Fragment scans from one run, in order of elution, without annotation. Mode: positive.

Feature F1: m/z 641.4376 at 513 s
Mass	INTENSITY
175.135	0.03
223.086	0.03
309.155	0.02
347.805	0.02
390.267	0.02
418.305	0.02
447.293	0.04
504.324	0.02
622.424	0.02
641.439	1.00

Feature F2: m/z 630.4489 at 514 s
Mass	INTENSITY
117.091	0.34
175.135	0.47
389.255	0.87
429.288	0.27
447.295	1.00
448.295	0.58
505.339	0.73
506.349	0.27
563.381	0.48
621.427	0.30

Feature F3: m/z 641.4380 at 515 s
Mass	INTENSITY
284.814	0.02
371.234	0.02
389.253	0.03
447.303	0.03
504.322	0.02
505.343	0.02
563.375	0.03
565.384	0.02
621.423	0.02
641.439	1.00

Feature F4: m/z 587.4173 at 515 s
Mass	INTENSITY
172.104	0.08
235.140	0.12
246.146	0.07
280.159	0.09
421.001	0.08
421.257	0.14
530.350	0.14
585.324	0.10
585.392	0.11
587.418	1.00

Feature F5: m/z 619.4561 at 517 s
Mass	INTENSITY
80.949	0.41
99.082	0.42
110.072	0.38
125.995	0.38
184.894	1.00
239.096	0.53
284.816	0.45
291.948	0.46
540.013	0.49
617.448	0.47

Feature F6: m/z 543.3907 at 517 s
Mass	INTENSITY
173.098	0.04
181.952	0.04
184.887	0.07
193.089	0.05
212.088	0.04
254.179	0.04
256.271	0.06
257.264	0.04
426.017	0.04
543.390	1.00

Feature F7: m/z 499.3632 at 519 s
Mass	INTENSITY
184.891	0.06
268.940	0.04
289.957	0.04
335.221	0.18
336.223	0.07
352.068	0.04
441.220	0.05
497.276	0.16
497.396	0.04
499.365	1.00

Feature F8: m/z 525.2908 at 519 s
Mass	INTENSITY
181.119	0.07
192.138	0.07
225.081	0.07
236.128	0.10
237.136	0.07
264.127	0.15
266.142	0.07
522.609	0.06
523.331	0.10
525.293	1.00

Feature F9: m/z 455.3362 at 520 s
Mass	INTENSITY
87.044	0.09
130.167	0.09
163.051	0.09
214.169	0.09
232.136	0.09
370.225	0.10
417.346	0.11
435.216	0.11
453.227	0.09
455.337	1.00

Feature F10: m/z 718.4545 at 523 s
Mass	INTENSITY
284.811	0.08
288.162	0.10
334.170	0.10
519.266	0.11
546.308	0.13
547.308	0.09
598.410	0.12
658.434	0.26
659.433	0.17
718.454	1.00

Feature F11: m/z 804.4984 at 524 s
Mass	INTENSITY
261.166	0.18
281.188	0.22
519.253	0.27
546.359	0.34
573.331	0.16
632.347	0.22
744.482	0.21
745.489	0.17
801.525	0.18
804.497	1.00

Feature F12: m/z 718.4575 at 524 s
Mass	INTENSITY
334.167	0.15
519.269	0.18
546.311	0.25
547.321	0.09
598.406	0.08
599.428	0.08
658.436	0.20
659.443	0.11
716.452	0.13
718.458	1.00

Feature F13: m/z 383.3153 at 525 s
Mass	INTENSITY
121.113	0.13
135.126	0.12
138.100	0.14
142.997	0.11
195.820	0.13
214.253	0.21
246.159	0.12
289.268	0.13
324.350	0.11
383.317	1.00

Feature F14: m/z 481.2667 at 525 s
Mass	INTENSITY
203.065	0.06
216.044	0.06
268.120	0.06
301.204	0.06
303.278	0.06
317.148	0.07
478.821	0.06
479.282	0.07
479.329	0.06
481.268	1.00

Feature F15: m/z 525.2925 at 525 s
Mass	INTENSITY
158.087	0.09
163.111	0.09
190.123	0.09
221.105	0.07
249.115	0.12
264.126	0.22
282.158	0.08
522.600	0.13
523.322	0.11
525.293	1.00

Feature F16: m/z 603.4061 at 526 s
Mass	INTENSITY
223.148	0.14
274.145	0.14
326.216	0.18
361.218	0.16
409.273	0.19
491.272	0.14
521.402	0.14
543.388	0.20
544.390	0.13
603.407	1.00

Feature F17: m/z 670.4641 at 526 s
Mass	INTENSITY
332.191	0.06
334.129	0.04
343.211	0.04
361.217	0.06
362.226	0.04
389.195	0.04
447.294	0.05
505.342	0.04
668.413	0.04
670.465	1.00

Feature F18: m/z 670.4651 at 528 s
Mass	INTENSITY
117.096	0.06
175.133	0.03
211.144	0.03
301.226	0.03
361.216	0.04
421.267	0.03
449.297	0.03
505.349	0.03
667.405	0.03
670.465	1.00

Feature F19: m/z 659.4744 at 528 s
Mass	INTENSITY
175.132	0.35
389.254	0.51
447.302	0.64
448.299	0.39
505.343	1.00
506.342	0.42
563.383	0.41
564.379	0.35
621.428	0.46
657.473	0.37

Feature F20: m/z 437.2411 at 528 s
Mass	INTENSITY
95.088	0.09
102.113	0.07
145.112	0.06
157.100	0.06
167.139	0.07
184.891	0.07
232.144	0.06
249.094	0.06
254.000	0.06
437.242	1.00

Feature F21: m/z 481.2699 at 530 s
Mass	INTENSITY
162.127	0.06
172.105	0.07
184.895	0.08
202.893	0.06
253.104	0.08
254.102	0.12
274.094	0.06
426.434	0.08
461.454	0.07
481.268	1.00

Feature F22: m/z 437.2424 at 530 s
Mass	INTENSITY
86.061	0.07
118.961	0.07
134.068	0.07
153.023	0.07
184.891	0.11
196.998	0.07
251.251	0.07
434.377	0.09
435.222	0.07
437.243	1.00

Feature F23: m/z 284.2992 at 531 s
Mass	INTENSITY
81.070	0.14
95.090	0.16
102.091	0.21
109.101	0.12
116.041	0.11
135.080	0.12
148.983	0.12
159.109	0.14
230.869	0.14
284.301	1.00

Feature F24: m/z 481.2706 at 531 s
Mass	INTENSITY
86.066	0.05
137.056	0.05
172.098	0.08
199.100	0.05
218.113	0.05
302.052	0.05
302.826	0.05
371.235	0.06
393.245	0.05
481.269	1.00

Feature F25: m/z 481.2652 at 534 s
Mass	INTENSITY
148.943	0.06
161.164	0.06
163.148	0.08
169.133	0.06
172.098	0.14
194.074	0.06
240.089	0.07
445.368	0.06
478.340	0.06
481.267	1.00

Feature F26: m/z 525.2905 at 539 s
Mass	INTENSITY
155.092	0.07
184.894	0.14
195.996	0.08
249.124	0.09
252.878	0.13
298.134	0.07
462.318	0.07
522.619	0.11
523.271	0.11
525.293	1.00

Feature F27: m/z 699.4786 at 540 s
Mass	INTENSITY
117.088	0.05
157.150	0.04
240.088	0.06
311.295	0.04
341.120	0.04
447.292	0.07
621.408	0.04
642.411	0.04
670.482	0.04
699.481	1.00

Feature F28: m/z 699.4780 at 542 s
Mass	INTENSITY
117.095	0.02
212.092	0.03
389.251	0.03
390.261	0.02
447.293	0.03
505.338	0.05
564.327	0.03
619.416	0.03
621.427	0.03
699.476	1.00

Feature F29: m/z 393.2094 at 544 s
Mass	INTENSITY
81.086	0.10
139.074	0.11
147.019	0.12
165.133	0.11
169.165	0.12
203.882	0.11
391.192	0.14
391.254	0.10
391.284	0.15
393.209	1.00

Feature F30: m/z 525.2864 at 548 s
Mass	INTENSITY
137.101	0.11
162.041	0.09
180.115	0.09
184.058	0.10
184.892	0.21
245.988	0.09
301.141	0.09
403.323	0.11
413.418	0.10
525.291	1.00

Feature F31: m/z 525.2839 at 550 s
Mass	INTENSITY
97.099	0.06
144.987	0.06
172.094	0.13
177.018	0.06
183.064	0.12
184.895	0.24
212.208	0.07
254.094	0.06
523.100	0.06
525.287	1.00

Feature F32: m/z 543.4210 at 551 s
Mass	INTENSITY
91.052	0.12
167.070	0.16
221.114	0.12
237.161	0.12
251.241	0.13
285.299	0.12
312.289	0.20
332.314	0.12
541.364	0.14
543.422	1.00

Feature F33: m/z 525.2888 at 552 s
Mass	INTENSITY
163.111	0.06
190.903	0.10
229.091	0.08
264.124	0.14
284.815	0.06
509.222	0.06
522.596	0.09
523.270	0.07
523.602	0.07
525.288	1.00

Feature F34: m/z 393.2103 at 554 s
Mass	INTENSITY
97.031	0.13
105.074	0.12
133.103	0.12
149.025	0.13
164.995	0.11
172.096	0.11
211.003	0.10
278.246	0.11
349.192	0.13
393.210	1.00

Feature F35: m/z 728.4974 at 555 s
Mass	INTENSITY
175.134	0.04
284.856	0.05
291.087	0.04
312.116	0.05
447.283	0.06
503.325	0.04
505.335	0.06
537.484	0.06
621.422	0.05
728.497	1.00

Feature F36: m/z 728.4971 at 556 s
Mass	INTENSITY
117.089	0.05
157.112	0.03
195.002	0.03
288.162	0.03
364.094	0.03
389.256	0.03
563.378	0.05
568.437	0.03
620.338	0.04
728.497	1.00

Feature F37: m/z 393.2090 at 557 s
Mass	INTENSITY
80.059	0.08
121.025	0.09
149.022	0.13
190.094	0.08
241.059	0.08
308.259	0.09
391.194	0.11
391.283	0.10
391.316	0.09
393.209	1.00

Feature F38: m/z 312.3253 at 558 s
Mass	INTENSITY
116.110	0.12
130.126	0.19
149.068	0.13
150.135	0.13
159.127	0.11
175.148	0.12
252.269	0.11
266.157	0.12
269.097	0.15
312.328	1.00

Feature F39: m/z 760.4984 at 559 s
Mass	INTENSITY
284.811	0.09
310.283	0.06
323.112	0.09
586.344	0.09
588.346	0.15
648.370	0.06
700.477	0.24
701.479	0.06
758.475	0.16
760.496	1.00

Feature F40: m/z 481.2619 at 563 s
Mass	INTENSITY
151.153	0.05
197.127	0.05
206.842	0.05
242.144	0.05
247.102	0.05
332.125	0.05
373.750	0.05
434.681	0.05
479.326	0.17
481.261	1.00

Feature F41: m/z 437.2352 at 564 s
Mass	INTENSITY
87.043	0.06
107.047	0.05
144.098	0.05
149.138	0.05
193.156	0.05
194.077	0.05
259.100	0.05
391.294	0.05
435.215	0.12
437.233	1.00

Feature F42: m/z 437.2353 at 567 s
Mass	INTENSITY
109.097	0.04
139.074	0.07
143.000	0.04
184.892	0.04
358.208	0.04
375.373	0.05
393.940	0.05
435.213	0.05
435.314	0.06
437.235	1.00

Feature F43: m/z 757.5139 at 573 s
Mass	INTENSITY
184.109	0.05
184.885	0.05
190.903	0.05
284.809	0.06
331.213	0.08
421.241	0.05
447.300	0.06
755.448	0.06
755.525	0.05
757.516	1.00

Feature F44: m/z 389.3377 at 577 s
Mass	INTENSITY
144.086	0.09
149.023	1.00
150.027	0.18
153.021	0.08
157.194	0.08
179.140	0.07
236.113	0.08
251.167	0.08
387.232	0.11
389.338	0.20

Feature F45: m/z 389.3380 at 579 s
Mass	INTENSITY
109.108	0.10
119.085	0.08
149.024	1.00
167.034	0.08
175.113	0.11
220.120	0.08
261.180	0.08
287.209	0.08
387.280	0.08
389.336	0.17

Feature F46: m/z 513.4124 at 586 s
Mass	INTENSITY
147.079	0.04
148.986	0.05
159.046	0.04
291.215	0.04
333.166	0.04
333.820	0.04
467.378	0.04
493.189	0.05
510.245	0.04
513.413	1.00

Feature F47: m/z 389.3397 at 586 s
Mass	INTENSITY
105.069	0.17
106.083	0.15
111.045	0.11
149.025	1.00
150.029	0.12
170.087	0.11
343.262	0.11
346.163	0.11
386.363	0.14
389.336	0.33

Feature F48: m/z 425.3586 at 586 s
Mass	INTENSITY
102.090	0.04
108.090	0.04
121.104	0.04
161.149	0.05
172.100	0.04
305.275	0.04
329.158	0.04
378.147	0.04
382.221	0.04
425.359	1.00

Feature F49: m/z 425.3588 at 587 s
Mass	INTENSITY
133.977	0.06
172.096	0.05
194.086	0.05
198.074	0.05
311.141	0.05
317.318	0.05
372.793	0.05
423.272	0.08
423.316	0.07
425.359	1.00

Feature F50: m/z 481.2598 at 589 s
Mass	INTENSITY
131.088	0.09
133.101	0.10
151.149	0.09
201.821	0.09
263.156	0.15
345.202	0.11
419.390	0.10
444.407	0.10
479.257	0.12
481.263	1.00

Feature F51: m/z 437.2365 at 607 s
Mass	INTENSITY
83.087	0.10
95.086	0.11
177.137	0.08
186.109	0.13
269.117	0.09
271.217	0.07
303.115	0.06
401.349	0.07
435.217	0.10
437.236	1.00

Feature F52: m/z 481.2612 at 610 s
Mass	INTENSITY
98.984	0.09
109.110	0.08
172.101	0.08
196.090	0.09
275.952	0.08
414.141	0.08
418.402	0.08
421.307	0.09
479.251	0.11
481.263	1.00

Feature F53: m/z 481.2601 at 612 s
Mass	INTENSITY
98.989	0.11
172.093	0.08
175.121	0.09
237.132	0.10
254.092	0.14
262.183	0.09
315.187	0.12
395.239	0.09
434.663	0.09
481.260	1.00

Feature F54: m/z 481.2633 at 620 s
Mass	INTENSITY
119.085	0.08
149.153	0.08
172.094	0.08
184.889	0.08
195.056	0.10
253.116	0.08
419.383	0.08
437.228	0.10
479.243	0.20
481.261	1.00

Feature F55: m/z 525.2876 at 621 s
Mass	INTENSITY
90.976	0.08
95.084	0.09
133.085	0.10
176.091	0.09
190.903	0.08
223.054	0.08
238.114	0.08
251.925	0.07
254.095	0.09
525.287	1.00

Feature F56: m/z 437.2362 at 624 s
Mass	INTENSITY
123.118	0.08
125.131	0.08
130.159	0.08
148.057	0.08
158.085	0.10
186.113	0.15
268.112	0.18
310.146	0.09
435.218	0.13
437.234	1.00

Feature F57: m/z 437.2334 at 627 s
Mass	INTENSITY
95.046	0.11
100.133	0.13
101.064	0.11
133.001	0.11
158.080	0.11
172.098	0.16
268.115	0.19
356.229	0.11
435.218	0.13
437.235	1.00

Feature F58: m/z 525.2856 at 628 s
Mass	INTENSITY
102.062	0.08
109.101	0.12
121.100	0.09
163.002	0.09
387.098	0.10
389.225	0.09
393.077	0.09
523.271	0.13
523.365	0.13
525.285	1.00

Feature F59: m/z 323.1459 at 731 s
Mass	INTENSITY
87.045	0.39
115.966	0.17
149.024	0.15
172.097	0.45
186.114	0.15
210.883	0.20
215.891	0.26
233.892	0.19
251.127	0.21
323.146	1.00

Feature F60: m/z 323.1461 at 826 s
Mass	INTENSITY
172.097	0.76
202.864	0.21
215.889	0.22
220.868	0.18
233.899	0.22
251.122	0.39
256.885	0.17
261.895	0.19
321.202	0.18
323.145	1.00

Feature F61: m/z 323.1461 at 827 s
Mass	INTENSITY
115.961	0.18
139.044	0.13
167.996	0.17
172.098	1.00
184.978	0.24
193.094	0.15
245.994	0.18
251.131	0.28
290.017	0.17
323.144	0.66

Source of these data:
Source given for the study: environmental samples
Mass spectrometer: maXis
Study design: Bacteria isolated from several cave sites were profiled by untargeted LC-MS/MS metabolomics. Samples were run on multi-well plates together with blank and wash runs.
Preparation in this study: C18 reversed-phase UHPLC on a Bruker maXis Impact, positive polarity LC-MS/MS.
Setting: cave
Material: bacterial isolate
Project: Cave Bacteria Metabolic Profiling
